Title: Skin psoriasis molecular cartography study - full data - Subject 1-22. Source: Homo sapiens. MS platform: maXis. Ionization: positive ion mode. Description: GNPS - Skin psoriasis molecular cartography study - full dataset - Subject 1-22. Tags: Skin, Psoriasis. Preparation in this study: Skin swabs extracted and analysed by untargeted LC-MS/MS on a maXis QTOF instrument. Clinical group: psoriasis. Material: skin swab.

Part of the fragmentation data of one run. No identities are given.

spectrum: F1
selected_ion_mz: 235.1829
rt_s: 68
mz & int \\
217.1070 & 999 \\
199.0625 & 118 \\
149.0605 & 263 \\
86.0898 & 335 \\
//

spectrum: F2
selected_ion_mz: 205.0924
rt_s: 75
mz & int \\
189.0702 & 79 \\
188.0712 & 999 \\
186.9981 & 28 \\
186.0090 & 31 \\
183.0117 & 43 \\
180.0200 & 33 \\
170.0578 & 79 \\
165.1109 & 37 \\
160.0062 & 38 \\
159.0948 & 160 \\
146.0661 & 141 \\
119.0699 & 67 \\
118.0718 & 57 \\
103.0508 & 40 \\
//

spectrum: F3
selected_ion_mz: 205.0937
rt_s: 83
mz & int \\
205.0956 & 242 \\
189.0714 & 120 \\
188.0699 & 999 \\
187.9601 & 39 \\
187.1170 & 28 \\
186.9558 & 23 \\
177.0135 & 24 \\
160.0707 & 25 \\
159.9625 & 22 \\
159.0953 & 81 \\
158.9727 & 22 \\
146.0611 & 72 \\
97.0639 & 36 \\
//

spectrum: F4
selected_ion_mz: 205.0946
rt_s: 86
mz & int \\
205.0968 & 316 \\
189.0783 & 170 \\
188.0701 & 999 \\
186.9550 & 30 \\
171.0651 & 21 \\
170.0596 & 46 \\
169.9887 & 29 \\
169.1194 & 27 \\
153.0878 & 25 \\
146.0594 & 83 \\
144.0820 & 27 \\
132.0795 & 30 \\
122.0525 & 25 \\
86.0965 & 43 \\
//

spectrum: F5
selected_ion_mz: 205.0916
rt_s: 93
mz & int \\
189.0714 & 114 \\
188.0697 & 999 \\
187.0984 & 37 \\
180.0142 & 23 \\
160.0951 & 24 \\
159.0903 & 46 \\
146.0598 & 145 \\
144.0819 & 44 \\
118.0673 & 35 \\
//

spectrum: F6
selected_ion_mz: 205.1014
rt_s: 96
mz & int \\
189.0715 & 188 \\
188.0713 & 999 \\
166.0930 & 26 \\
159.9738 & 25 \\
159.0927 & 51 \\
146.0605 & 109 \\
144.0778 & 22 \\
//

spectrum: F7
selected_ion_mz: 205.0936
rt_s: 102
mz & int \\
189.0752 & 170 \\
188.0706 & 999 \\
170.0599 & 30 \\
164.0703 & 31 \\
147.0495 & 22 \\
146.0569 & 40 \\
144.0798 & 33 \\
132.0795 & 45 \\
105.0613 & 25 \\
//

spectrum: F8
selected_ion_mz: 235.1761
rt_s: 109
mz & int \\
235.1771 & 999 \\
219.1329 & 48 \\
217.1146 & 83 \\
212.9702 & 86 \\
207.0449 & 44 \\
205.0503 & 63 \\
202.1612 & 82 \\
177.0526 & 60 \\
166.0856 & 92 \\
137.1477 & 23 \\
87.1005 & 15 \\
86.0965 & 210 \\
//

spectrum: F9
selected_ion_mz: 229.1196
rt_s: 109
mz & int \\
229.1205 & 999 \\
213.1876 & 81 \\
213.1089 & 51 \\
212.0989 & 74 \\
211.1740 & 73 \\
211.1048 & 149 \\
195.1703 & 46 \\
192.9861 & 78 \\
184.1158 & 117 \\
183.1125 & 732 \\
181.9520 & 94 \\
146.9627 & 39 \\
139.0958 & 96 \\
118.0888 & 404 \\
118.0686 & 90 \\
116.0646 & 74 \\
115.0807 & 122 \\
84.0459 & 207 \\
//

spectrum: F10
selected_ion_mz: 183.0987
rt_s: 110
mz & int \\
183.1007 & 999 \\
170.1122 & 47 \\
165.0707 & 185 \\
161.9618 & 49 \\
159.9696 & 188 \\
156.1393 & 109 \\
138.0856 & 185 \\
113.9654 & 116 \\
97.9889 & 121 \\
85.9508 & 52 \\
//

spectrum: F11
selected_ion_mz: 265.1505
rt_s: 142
mz & int \\
263.1436 & 658 \\
251.1224 & 822 \\
249.1574 & 392 \\
241.0022 & 531 \\
225.9741 & 544 \\
206.0302 & 910 \\
191.1301 & 658 \\
166.0895 & 759 \\
155.1033 & 658 \\
120.0814 & 557 \\
97.0973 & 999 \\
//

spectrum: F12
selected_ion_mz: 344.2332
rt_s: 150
mz & int \\
344.2332 & 64 \\
342.1941 & 76 \\
329.1930 & 59 \\
328.1987 & 131 \\
327.2024 & 999 \\
327.0829 & 60 \\
317.0978 & 59 \\
291.0272 & 47 \\
215.1141 & 74 \\
207.0668 & 81 \\
206.9584 & 81 \\
195.0964 & 106 \\
185.0794 & 72 \\
184.0997 & 50 \\
165.0144 & 74 \\
133.0837 & 99 \\
125.0633 & 79 \\
125.0286 & 86 \\
//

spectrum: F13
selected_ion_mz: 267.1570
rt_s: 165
mz & int \\
267.1558 & 999 \\
249.1122 & 51 \\
233.1133 & 69 \\
231.1585 & 68 \\
222.1171 & 50 \\
165.1210 & 52 \\
158.0875 & 73 \\
137.0575 & 69 \\
129.0732 & 51 \\
97.1012 & 97 \\
//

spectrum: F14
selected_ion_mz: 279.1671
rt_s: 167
mz & int \\
277.2029 & 633 \\
262.1330 & 535 \\
234.1788 & 428 \\
234.0905 & 384 \\
231.1028 & 410 \\
219.1772 & 749 \\
205.0843 & 321 \\
201.0479 & 321 \\
188.1020 & 455 \\
166.0854 & 740 \\
164.1038 & 437 \\
163.0645 & 553 \\
160.9636 & 874 \\
153.0223 & 348 \\
126.1267 & 606 \\
121.0840 & 491 \\
120.0822 & 999 \\
86.0972 & 517 \\
//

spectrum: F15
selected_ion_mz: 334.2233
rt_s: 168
mz & int \\
334.2251 & 999 \\
301.1077 & 177 \\
289.1291 & 220 \\
288.1302 & 136 \\
286.1201 & 127 \\
277.1223 & 139 \\
267.1122 & 122 \\
266.0805 & 191 \\
221.0269 & 139 \\
217.1344 & 214 \\
215.1292 & 423 \\
190.1353 & 98 \\
181.0466 & 153 \\
179.0366 & 188 \\
137.0611 & 151 \\
120.0569 & 139 \\
//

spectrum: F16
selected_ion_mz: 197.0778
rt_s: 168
mz & int \\
175.9677 & 776 \\
174.9704 & 631 \\
153.0808 & 999 \\
150.0123 & 973 \\
//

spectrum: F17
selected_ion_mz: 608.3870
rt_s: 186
mz & int \\
608.3902 & 999 \\
604.4552 & 94 \\
593.3428 & 147 \\
592.3605 & 510 \\
591.3572 & 463 \\
572.1318 & 103 \\
547.3295 & 219 \\
529.0817 & 88 \\
456.1052 & 128 \\
397.2520 & 103 \\
381.0612 & 103 \\
275.1229 & 106 \\
274.1077 & 263 \\
254.9800 & 166 \\
219.1198 & 188 \\
177.1110 & 235 \\
133.0852 & 623 \\
89.0510 & 213 \\
//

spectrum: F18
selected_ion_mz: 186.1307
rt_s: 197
mz & int \\
186.1278 & 436 \\
182.1258 & 43 \\
181.9515 & 80 \\
181.1248 & 68 \\
181.0111 & 66 \\
180.0227 & 86 \\
168.1313 & 43 \\
167.1064 & 118 \\
166.0508 & 123 \\
163.8033 & 43 \\
163.1149 & 999 \\
163.0112 & 91 \\
139.0731 & 106 \\
127.0947 & 60 \\
126.0558 & 98 \\
117.0720 & 78 \\
99.0618 & 53 \\
90.9467 & 96 \\
//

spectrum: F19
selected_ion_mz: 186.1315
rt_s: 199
mz & int \\
186.1326 & 510 \\
182.1196 & 60 \\
181.9570 & 55 \\
181.1263 & 720 \\
168.0978 & 176 \\
167.1093 & 179 \\
163.1140 & 999 \\
162.9976 & 173 \\
153.0549 & 60 \\
149.0952 & 98 \\
146.1008 & 158 \\
145.1029 & 415 \\
128.9453 & 101 \\
127.0944 & 155 \\
114.9710 & 216 \\
105.0685 & 259 \\
99.0662 & 37 \\
95.0428 & 124 \\
//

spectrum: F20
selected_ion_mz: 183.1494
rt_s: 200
mz & int \\
177.9776 & 528 \\
161.9743 & 242 \\
160.9708 & 151 \\
160.0694 & 82 \\
159.9748 & 316 \\
157.1454 & 484 \\
156.1383 & 999 \\
141.9598 & 74 \\
131.9753 & 195 \\
121.1005 & 242 \\
113.9521 & 225 \\
109.1032 & 203 \\
95.0494 & 216 \\
//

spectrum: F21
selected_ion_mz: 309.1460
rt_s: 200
mz & int \\
309.1494 & 999 \\
307.2491 & 99 \\
293.1754 & 163 \\
293.1007 & 92 \\
292.1317 & 298 \\
291.1383 & 611 \\
291.0961 & 81 \\
285.1053 & 90 \\
285.0708 & 88 \\
273.1212 & 88 \\
261.1848 & 88 \\
258.0957 & 118 \\
244.9861 & 135 \\
243.1770 & 88 \\
225.1012 & 107 \\
221.0486 & 75 \\
171.1031 & 90 \\
163.1432 & 159 \\
//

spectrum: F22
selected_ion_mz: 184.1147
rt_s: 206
mz & int \\
184.1166 & 999 \\
179.0292 & 61 \\
178.0128 & 105 \\
177.9800 & 44 \\
166.0854 & 73 \\
163.1129 & 142 \\
161.9781 & 92 \\
161.0971 & 523 \\
159.9673 & 155 \\
156.1401 & 209 \\
155.1063 & 115 \\
143.1032 & 84 \\
131.9700 & 36 \\
118.1208 & 40 \\
97.9721 & 155 \\
//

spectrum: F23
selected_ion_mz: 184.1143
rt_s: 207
mz & int \\
184.1133 & 999 \\
181.1223 & 98 \\
179.1073 & 225 \\
170.9957 & 111 \\
167.1181 & 197 \\
163.1037 & 139 \\
161.9691 & 135 \\
161.0989 & 997 \\
159.9706 & 111 \\
156.1396 & 94 \\
144.0016 & 126 \\
143.0884 & 103 \\
116.0034 & 139 \\
113.9634 & 105 \\
100.1101 & 344 \\
95.0185 & 98 \\
90.9447 & 94 \\
81.0667 & 133 \\
//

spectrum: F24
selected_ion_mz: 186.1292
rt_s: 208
mz & int \\
186.1289 & 866 \\
181.9485 & 170 \\
181.1261 & 473 \\
177.0159 & 107 \\
172.0921 & 63 \\
164.1165 & 115 \\
163.1154 & 999 \\
162.0061 & 111 \\
161.0983 & 98 \\
157.0919 & 118 \\
145.1029 & 95 \\
97.0135 & 79 \\
//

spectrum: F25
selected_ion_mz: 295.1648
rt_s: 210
mz & int \\
295.1653 & 999 \\
280.9383 & 43 \\
278.1611 & 198 \\
277.1576 & 724 \\
272.9840 & 146 \\
255.1711 & 43 \\
253.2021 & 120 \\
239.2301 & 129 \\
203.1314 & 95 \\
183.1023 & 77 \\
179.0124 & 86 \\
170.0748 & 103 \\
165.0103 & 127 \\
164.0797 & 155 \\
161.0716 & 138 \\
157.1240 & 95 \\
121.0352 & 88 \\
109.0616 & 112 \\
//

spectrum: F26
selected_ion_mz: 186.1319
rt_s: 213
mz & int \\
186.1302 & 552 \\
181.9479 & 54 \\
181.1253 & 390 \\
167.1035 & 51 \\
164.1151 & 72 \\
163.1145 & 999 \\
162.9989 & 63 \\
162.1078 & 70 \\
161.9738 & 55 \\
146.1122 & 179 \\
145.1028 & 54 \\
95.0152 & 73 \\
93.0718 & 50 \\
93.0391 & 75 \\
//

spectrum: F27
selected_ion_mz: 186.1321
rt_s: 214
mz & int \\
186.1311 & 701 \\
181.9442 & 69 \\
181.1273 & 312 \\
167.1039 & 43 \\
165.1157 & 26 \\
163.1142 & 999 \\
143.9579 & 93 \\
127.0920 & 152 \\
125.9866 & 87 \\
119.9770 & 41 \\
99.0804 & 78 \\
99.0630 & 103 \\
95.0155 & 112 \\
//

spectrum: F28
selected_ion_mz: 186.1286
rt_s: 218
mz & int \\
186.1294 & 579 \\
181.1242 & 340 \\
169.0865 & 48 \\
165.0202 & 72 \\
164.1163 & 68 \\
163.1134 & 999 \\
145.1028 & 144 \\
144.0901 & 63 \\
141.0017 & 68 \\
133.1010 & 67 \\
127.0919 & 127 \\
115.0570 & 71 \\
112.1092 & 101 \\
107.0530 & 61 \\
82.9448 & 75 \\
79.0217 & 70 \\
//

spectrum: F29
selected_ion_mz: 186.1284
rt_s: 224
mz & int \\
181.8589 & 33 \\
181.1234 & 428 \\
177.0218 & 43 \\
167.1143 & 80 \\
164.1175 & 195 \\
163.1159 & 999 \\
162.9684 & 42 \\
153.0915 & 47 \\
149.1299 & 69 \\
145.1075 & 229 \\
127.0920 & 215 \\
99.0610 & 57 \\
//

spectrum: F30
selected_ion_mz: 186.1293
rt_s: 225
mz & int \\
186.1306 & 546 \\
181.1240 & 568 \\
164.1199 & 133 \\
163.1138 & 999 \\
145.1082 & 108 \\
127.0930 & 225 \\
99.0595 & 30 \\
//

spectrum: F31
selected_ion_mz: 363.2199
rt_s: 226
mz & int \\
363.2147 & 999 \\
352.9502 & 93 \\
327.1994 & 121 \\
319.1959 & 98 \\
309.1802 & 107 \\
297.1843 & 149 \\
281.1826 & 103 \\
281.1540 & 93 \\
268.1758 & 109 \\
263.0946 & 103 \\
261.1183 & 126 \\
215.1418 & 138 \\
193.1298 & 119 \\
172.0844 & 114 \\
167.0689 & 119 \\
135.0801 & 149 \\
101.1011 & 135 \\
97.0662 & 135 \\
//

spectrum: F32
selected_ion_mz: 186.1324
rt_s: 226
mz & int \\
186.1302 & 999 \\
182.1218 & 150 \\
181.1247 & 425 \\
181.0994 & 71 \\
169.0896 & 108 \\
164.1192 & 110 \\
163.1121 & 984 \\
162.0020 & 81 \\
145.1040 & 531 \\
145.0172 & 148 \\
127.0965 & 114 \\
125.9833 & 127 \\
//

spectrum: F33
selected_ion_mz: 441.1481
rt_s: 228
mz & int \\
439.2273 & 999 \\
439.1845 & 253 \\
439.0258 & 269 \\
438.2423 & 220 \\
410.2187 & 231 \\
391.2466 & 302 \\
383.1354 & 280 \\
366.3783 & 275 \\
351.1848 & 236 \\
344.2256 & 445 \\
334.2104 & 220 \\
294.0704 & 242 \\
265.1049 & 203 \\
232.1351 & 297 \\
191.0636 & 362 \\
167.0499 & 318 \\
125.0567 & 456 \\
102.0882 & 291 \\
//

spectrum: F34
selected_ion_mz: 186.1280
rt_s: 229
mz & int \\
186.1295 & 495 \\
181.1277 & 379 \\
167.8759 & 26 \\
164.1174 & 49 \\
163.1154 & 999 \\
145.1055 & 228 \\
143.0933 & 42 \\
127.0931 & 170 \\
99.0649 & 71 \\
95.0185 & 37 \\
84.9589 & 49 \\
//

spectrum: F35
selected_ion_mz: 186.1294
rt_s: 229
mz & int \\
186.1297 & 999 \\
182.1324 & 57 \\
181.1243 & 413 \\
174.9716 & 34 \\
169.0150 & 48 \\
165.1187 & 27 \\
164.2035 & 19 \\
164.1197 & 93 \\
163.1155 & 780 \\
161.9982 & 31 \\
147.0873 & 23 \\
146.8934 & 32 \\
146.0941 & 38 \\
145.9293 & 54 \\
145.1029 & 57 \\
117.0766 & 61 \\
93.0363 & 82 \\
76.9998 & 40 \\
//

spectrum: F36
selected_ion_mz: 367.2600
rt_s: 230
mz & int \\
367.2563 & 999 \\
365.1914 & 117 \\
349.2128 & 38 \\
349.1481 & 38 \\
336.8870 & 47 \\
308.1550 & 50 \\
283.0926 & 46 \\
272.0403 & 33 \\
268.1569 & 31 \\
252.1203 & 44 \\
249.1453 & 43 \\
231.1560 & 42 \\
219.1005 & 47 \\
196.0683 & 33 \\
192.8470 & 44 \\
175.1281 & 62 \\
126.0958 & 35 \\
123.0438 & 50 \\
//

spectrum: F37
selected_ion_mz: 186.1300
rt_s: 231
mz & int \\
186.1311 & 588 \\
181.1280 & 207 \\
164.9390 & 67 \\
163.1150 & 999 \\
146.1056 & 56 \\
145.1084 & 111 \\
144.0025 & 57 \\
127.0893 & 35 \\
99.0620 & 62 \\
//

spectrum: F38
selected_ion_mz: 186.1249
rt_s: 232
mz & int \\
181.1257 & 295 \\
164.1132 & 239 \\
163.9848 & 52 \\
163.1153 & 999 \\
145.1028 & 131 \\
128.0948 & 58 \\
127.0915 & 147 \\
121.0728 & 30 \\
118.0769 & 29 \\
113.0254 & 58 \\
102.0359 & 54 \\
95.0844 & 48 \\
89.0422 & 46 \\
85.0303 & 48 \\
//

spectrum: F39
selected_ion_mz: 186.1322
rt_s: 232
mz & int \\
186.1302 & 999 \\
182.1300 & 99 \\
181.1964 & 41 \\
181.1247 & 270 \\
164.1121 & 114 \\
163.9364 & 75 \\
163.1117 & 743 \\
158.0981 & 78 \\
149.1369 & 122 \\
145.1069 & 127 \\
139.0786 & 79 \\
132.0998 & 92 \\
127.0982 & 221 \\
117.0725 & 73 \\
104.0570 & 78 \\
99.0628 & 46 \\
97.0655 & 32 \\
75.0254 & 72 \\
//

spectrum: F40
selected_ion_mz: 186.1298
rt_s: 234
mz & int \\
186.1306 & 920 \\
182.1252 & 63 \\
181.9599 & 45 \\
181.1266 & 498 \\
181.0840 & 32 \\
177.0150 & 22 \\
169.1254 & 31 \\
165.0997 & 29 \\
164.1160 & 196 \\
163.1137 & 999 \\
145.1052 & 96 \\
144.9948 & 28 \\
127.0946 & 111 \\
125.0632 & 27 \\
120.0437 & 39 \\
118.9729 & 48 \\
103.0555 & 28 \\
85.0631 & 32 \\
//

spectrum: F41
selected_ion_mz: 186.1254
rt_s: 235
mz & int \\
182.1289 & 54 \\
181.1270 & 456 \\
165.1180 & 53 \\
164.1184 & 82 \\
163.1152 & 999 \\
163.0761 & 73 \\
145.1032 & 161 \\
135.0868 & 82 \\
133.1019 & 69 \\
128.0922 & 37 \\
127.0956 & 158 \\
121.0629 & 50 \\
103.0554 & 70 \\
93.0355 & 57 \\
//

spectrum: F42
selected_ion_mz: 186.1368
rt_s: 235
mz & int \\
181.1223 & 407 \\
164.1150 & 31 \\
163.1141 & 999 \\
153.9551 & 28 \\
145.1014 & 121 \\
129.1534 & 22 \\
127.0894 & 118 \\
93.0374 & 59 \\
75.0286 & 46 \\
//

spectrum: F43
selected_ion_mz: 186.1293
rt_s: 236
mz & int \\
186.1302 & 801 \\
181.1220 & 285 \\
169.0924 & 82 \\
166.0056 & 23 \\
164.1132 & 98 \\
163.1143 & 999 \\
161.0956 & 82 \\
147.0838 & 31 \\
145.1061 & 56 \\
127.0929 & 170 \\
121.0667 & 80 \\
99.0596 & 50 \\
75.0259 & 76 \\
//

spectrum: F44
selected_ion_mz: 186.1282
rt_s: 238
mz & int \\
186.1308 & 761 \\
182.1318 & 130 \\
182.0762 & 44 \\
181.1258 & 263 \\
171.1001 & 49 \\
164.1200 & 62 \\
163.1140 & 999 \\
153.0956 & 45 \\
145.1034 & 226 \\
145.0296 & 37 \\
127.0853 & 42 \\
118.0783 & 40 \\
96.9972 & 26 \\
93.0345 & 33 \\
88.1106 & 62 \\
79.0232 & 44 \\
//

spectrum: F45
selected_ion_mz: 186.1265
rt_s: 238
mz & int \\
182.1288 & 70 \\
181.9476 & 26 \\
181.1224 & 490 \\
178.0158 & 23 \\
177.0170 & 36 \\
164.1135 & 82 \\
163.1141 & 999 \\
146.1073 & 45 \\
145.1026 & 88 \\
127.0908 & 30 \\
121.0747 & 31 \\
111.0455 & 36 \\
109.1014 & 20 \\
99.0606 & 25 \\
93.0390 & 33 \\
79.0222 & 66 \\
75.0249 & 28 \\
//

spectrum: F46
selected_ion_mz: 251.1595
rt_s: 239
mz & int \\
211.0405 & 999 \\
207.1612 & 666 \\
177.0582 & 971 \\
175.1142 & 472 \\
153.0970 & 929 \\
90.9751 & 694 \\
//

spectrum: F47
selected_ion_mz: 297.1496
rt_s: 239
mz & int \\
295.1346 & 171 \\
280.1396 & 203 \\
279.1339 & 999 \\
277.1777 & 207 \\
262.1330 & 211 \\
257.2482 & 443 \\
251.1089 & 236 \\
247.1043 & 146 \\
243.1229 & 223 \\
239.2272 & 154 \\
237.0868 & 422 \\
233.1378 & 276 \\
229.0322 & 268 \\
228.1573 & 536 \\
223.0772 & 386 \\
213.0820 & 223 \\
176.1395 & 203 \\
169.1024 & 150 \\
//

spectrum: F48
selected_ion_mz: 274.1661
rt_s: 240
mz & int \\
274.1681 & 999 \\
263.0880 & 197 \\
257.1723 & 264 \\
255.1534 & 336 \\
253.0883 & 183 \\
250.0587 & 197 \\
245.1357 & 207 \\
243.1437 & 202 \\
242.1676 & 159 \\
242.1430 & 855 \\
229.9988 & 322 \\
228.1560 & 653 \\
214.1402 & 701 \\
207.9633 & 197 \\
168.9933 & 202 \\
162.0613 & 168 \\
131.0871 & 178 \\
110.0722 & 245 \\
//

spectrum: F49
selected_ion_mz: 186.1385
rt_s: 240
mz & int \\
182.1229 & 30 \\
181.1264 & 166 \\
180.1106 & 42 \\
164.1255 & 71 \\
163.1145 & 999 \\
161.1061 & 42 \\
145.1045 & 86 \\
128.0936 & 30 \\
127.0958 & 116 \\
124.9713 & 56 \\
121.0710 & 59 \\
93.0315 & 34 \\
//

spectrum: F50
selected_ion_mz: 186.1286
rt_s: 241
mz & int \\
186.1300 & 861 \\
182.1208 & 30 \\
181.1260 & 545 \\
171.0338 & 29 \\
167.1409 & 40 \\
164.1167 & 230 \\
163.1147 & 999 \\
145.1007 & 40 \\
143.1396 & 44 \\
127.0942 & 93 \\
99.0629 & 73 \\
98.9869 & 42 \\
93.0336 & 39 \\
77.0050 & 36 \\
75.0293 & 36 \\
//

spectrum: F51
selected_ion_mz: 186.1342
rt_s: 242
mz & int \\
186.1328 & 725 \\
181.9650 & 45 \\
181.1277 & 737 \\
164.1151 & 108 \\
163.1157 & 999 \\
155.0980 & 52 \\
145.1048 & 58 \\
129.0905 & 58 \\
127.0934 & 182 \\
99.0624 & 57 \\
93.0385 & 56 \\
80.9985 & 89 \\
//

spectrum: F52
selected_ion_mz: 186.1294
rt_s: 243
mz & int \\
186.1293 & 710 \\
182.1261 & 38 \\
181.9445 & 25 \\
181.1265 & 240 \\
181.0119 & 28 \\
176.0334 & 29 \\
167.1451 & 26 \\
164.1190 & 144 \\
163.9397 & 34 \\
163.1140 & 999 \\
161.0958 & 26 \\
145.1060 & 41 \\
143.0877 & 32 \\
131.0522 & 25 \\
127.0917 & 22 \\
99.0608 & 22 \\
93.0388 & 21 \\
77.0033 & 34 \\
//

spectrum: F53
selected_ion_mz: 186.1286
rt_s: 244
mz & int \\
186.1301 & 962 \\
181.9513 & 69 \\
181.1257 & 327 \\
166.1282 & 25 \\
164.1178 & 203 \\
163.1140 & 999 \\
162.1049 & 37 \\
161.1042 & 78 \\
146.0705 & 50 \\
145.1091 & 137 \\
128.0967 & 34 \\
127.0915 & 198 \\
117.0720 & 65 \\
107.0564 & 48 \\
93.0408 & 40 \\
75.0270 & 51 \\
//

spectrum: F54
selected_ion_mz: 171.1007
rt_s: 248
mz & int \\
171.0993 & 999 \\
126.1002 & 145 \\
125.0949 & 106 \\
107.0887 & 244 \\
93.0752 & 187 \\
//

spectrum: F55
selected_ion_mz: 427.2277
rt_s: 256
mz & int \\
427.2335 & 999 \\
409.2299 & 89 \\
387.1654 & 87 \\
360.9392 & 100 \\
359.2483 & 87 \\
347.1870 & 132 \\
337.2320 & 75 \\
331.2572 & 85 \\
329.2007 & 142 \\
312.1847 & 80 \\
297.1797 & 78 \\
281.1373 & 87 \\
250.1576 & 84 \\
232.1481 & 89 \\
218.1468 & 150 \\
195.0450 & 121 \\
183.0993 & 103 \\
101.0602 & 77 \\
//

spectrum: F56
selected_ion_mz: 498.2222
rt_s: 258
mz & int \\
477.2529 & 81 \\
476.2044 & 110 \\
475.2126 & 381 \\
458.2026 & 239 \\
457.2010 & 999 \\
419.9367 & 45 \\
416.2225 & 60 \\
406.2730 & 44 \\
357.1526 & 44 \\
340.1609 & 57 \\
305.1358 & 52 \\
265.1687 & 50 \\
263.1333 & 69 \\
261.0374 & 50 \\
258.1534 & 75 \\
200.1112 & 45 \\
199.1447 & 50 \\
131.0733 & 68 \\
//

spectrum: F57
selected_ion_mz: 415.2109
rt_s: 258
mz & int \\
415.2094 & 999 \\
413.2185 & 172 \\
399.2087 & 248 \\
397.2056 & 521 \\
357.1753 & 321 \\
321.1511 & 261 \\
311.1799 & 256 \\
302.1430 & 170 \\
297.1476 & 206 \\
295.2350 & 180 \\
279.1473 & 224 \\
263.1384 & 180 \\
253.1508 & 425 \\
253.1251 & 216 \\
225.1328 & 196 \\
213.1277 & 282 \\
192.1395 & 193 \\
185.1020 & 274 \\
//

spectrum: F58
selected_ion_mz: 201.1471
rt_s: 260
mz & int \\
159.9376 & 617 \\
159.0084 & 999 \\
155.0673 & 799 \\
//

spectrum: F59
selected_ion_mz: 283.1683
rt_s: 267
mz & int \\
283.1663 & 999 \\
267.1779 & 95 \\
265.2455 & 77 \\
249.0137 & 132 \\
243.1372 & 135 \\
209.0385 & 158 \\
189.1250 & 279 \\
181.1186 & 116 \\
107.0490 & 200 \\
105.0482 & 109 \\
97.0974 & 128 \\
//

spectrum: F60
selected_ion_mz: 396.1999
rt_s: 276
mz & int \\
396.1991 & 697 \\
331.2226 & 23 \\
229.1614 & 184 \\
228.1586 & 999 \\
172.1053 & 21 \\
169.0447 & 26 \\
154.1215 & 29 \\
//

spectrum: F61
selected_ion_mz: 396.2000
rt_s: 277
mz & int \\
396.1982 & 571 \\
250.1406 & 23 \\
229.1606 & 136 \\
228.1584 & 999 \\
//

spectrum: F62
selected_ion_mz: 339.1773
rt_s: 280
mz & int \\
339.1807 & 999 \\
335.9860 & 34 \\
321.2003 & 73 \\
313.2116 & 50 \\
279.1565 & 53 \\
265.1462 & 68 \\
236.1709 & 40 \\
235.2100 & 68 \\
233.1410 & 54 \\
215.1833 & 98 \\
163.0634 & 98 \\
149.1313 & 134 \\
111.1178 & 40 \\
//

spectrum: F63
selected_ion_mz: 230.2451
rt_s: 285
mz & int \\
230.2435 & 999 \\
213.1111 & 125 \\
206.0313 & 51 \\
203.0177 & 106 \\
//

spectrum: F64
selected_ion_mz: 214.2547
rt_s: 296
mz & int \\
214.2556 & 999 \\
199.0702 & 104 \\
196.1414 & 91 \\
195.1341 & 87 \\
179.1786 & 91 \\
169.1558 & 122 \\
158.1054 & 103 \\
137.0995 & 112 \\
//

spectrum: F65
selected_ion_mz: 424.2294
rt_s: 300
mz & int \\
407.2863 & 34 \\
377.2556 & 30 \\
350.2038 & 22 \\
325.8553 & 39 \\
301.0786 & 29 \\
289.1790 & 56 \\
251.1556 & 60 \\
244.1901 & 49 \\
243.1775 & 56 \\
242.1756 & 999 \\
210.1470 & 31 \\
207.1373 & 53 \\
186.1135 & 62 \\
181.0865 & 51 \\
168.1233 & 64 \\
162.0636 & 61 \\
155.0934 & 34 \\
111.0428 & 60 \\
//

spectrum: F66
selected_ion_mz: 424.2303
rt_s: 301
mz & int \\
424.2308 & 999 \\
407.2972 & 214 \\
406.2814 & 55 \\
363.9096 & 53 \\
361.2181 & 65 \\
331.2228 & 96 \\
331.1741 & 75 \\
307.2035 & 81 \\
295.1468 & 72 \\
292.9126 & 56 \\
244.1899 & 90 \\
243.1803 & 102 \\
242.1781 & 797 \\
235.1482 & 62 \\
197.0426 & 75 \\
168.1078 & 62 \\
154.0926 & 71 \\
113.1010 & 81 \\
//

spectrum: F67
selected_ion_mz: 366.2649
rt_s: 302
mz & int \\
366.2684 & 999 \\
349.2693 & 222 \\
349.2063 & 172 \\
348.2505 & 155 \\
347.2224 & 124 \\
341.1684 & 128 \\
332.2120 & 138 \\
326.0122 & 131 \\
323.3435 & 222 \\
241.0979 & 296 \\
233.1472 & 131 \\
229.1926 & 205 \\
167.1279 & 269 \\
135.1102 & 188 \\
127.0789 & 209 \\
125.0570 & 124 \\
110.0739 & 279 \\
//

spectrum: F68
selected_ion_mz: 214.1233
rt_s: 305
mz & int \\
214.1263 & 999 \\
202.9975 & 43 \\
195.1698 & 100 \\
172.9823 & 90 \\
171.0818 & 133 \\
159.1213 & 102 \\
131.9230 & 81 \\
125.9847 & 221 \\
102.0000 & 295 \\
//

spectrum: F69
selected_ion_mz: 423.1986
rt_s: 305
mz & int \\
423.1938 & 999 \\
421.2803 & 188 \\
421.2564 & 228 \\
404.2518 & 87 \\
400.2827 & 136 \\
386.9661 & 56 \\
383.1705 & 95 \\
347.9859 & 58 \\
341.0924 & 112 \\
339.0461 & 132 \\
269.1844 & 116 \\
261.1250 & 141 \\
259.1131 & 87 \\
237.1656 & 77 \\
181.0614 & 108 \\
165.0948 & 99 \\
145.1256 & 105 \\
136.0015 & 74 \\
//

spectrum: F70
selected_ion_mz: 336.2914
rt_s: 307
mz & int \\
336.2874 & 999 \\
331.2075 & 150 \\
303.0023 & 72 \\
289.1434 & 88 \\
279.2206 & 76 \\
241.0772 & 102 \\
234.9270 & 116 \\
228.2640 & 100 \\
213.0551 & 38 \\
189.1000 & 92 \\
111.1167 & 108 \\
101.0568 & 126 \\
//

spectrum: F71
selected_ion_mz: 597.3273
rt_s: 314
mz & int \\
597.3250 & 999 \\
578.3531 & 130 \\
437.2169 & 185 \\
425.1402 & 144 \\
415.1212 & 151 \\
409.2150 & 118 \\
379.1687 & 189 \\
368.9116 & 107 \\
355.0738 & 114 \\
285.1977 & 135 \\
285.1207 & 144 \\
283.1414 & 118 \\
277.2174 & 133 \\
221.1331 & 135 \\
175.1339 & 159 \\
171.1007 & 135 \\
157.0884 & 128 \\
118.0862 & 156 \\
//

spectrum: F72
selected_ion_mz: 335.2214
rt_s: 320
mz & int \\
335.2180 & 999 \\
331.2146 & 97 \\
326.8974 & 134 \\
317.2096 & 55 \\
280.2370 & 73 \\
277.2815 & 73 \\
234.9340 & 94 \\
215.9020 & 84 \\
204.0159 & 107 \\
183.1760 & 95 \\
164.1112 & 107 \\
115.0393 & 122 \\
//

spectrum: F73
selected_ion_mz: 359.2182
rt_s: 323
mz & int \\
343.2456 & 999 \\
335.9627 & 231 \\
298.1245 & 645 \\
273.1887 & 492 \\
229.1467 & 953 \\
228.1587 & 753 \\
225.0961 & 860 \\
207.0293 & 860 \\
201.1501 & 799 \\
171.1125 & 691 \\
//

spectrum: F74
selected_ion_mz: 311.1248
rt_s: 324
mz & int \\
311.1265 & 999 \\
309.2485 & 67 \\
309.2101 & 96 \\
309.1255 & 146 \\
291.1557 & 99 \\
275.2022 & 58 \\
262.9614 & 61 \\
253.0944 & 78 \\
209.1108 & 95 \\
169.1195 & 110 \\
160.9571 & 61 \\
147.0840 & 89 \\
142.9482 & 65 \\
139.0705 & 89 \\
125.0609 & 55 \\
//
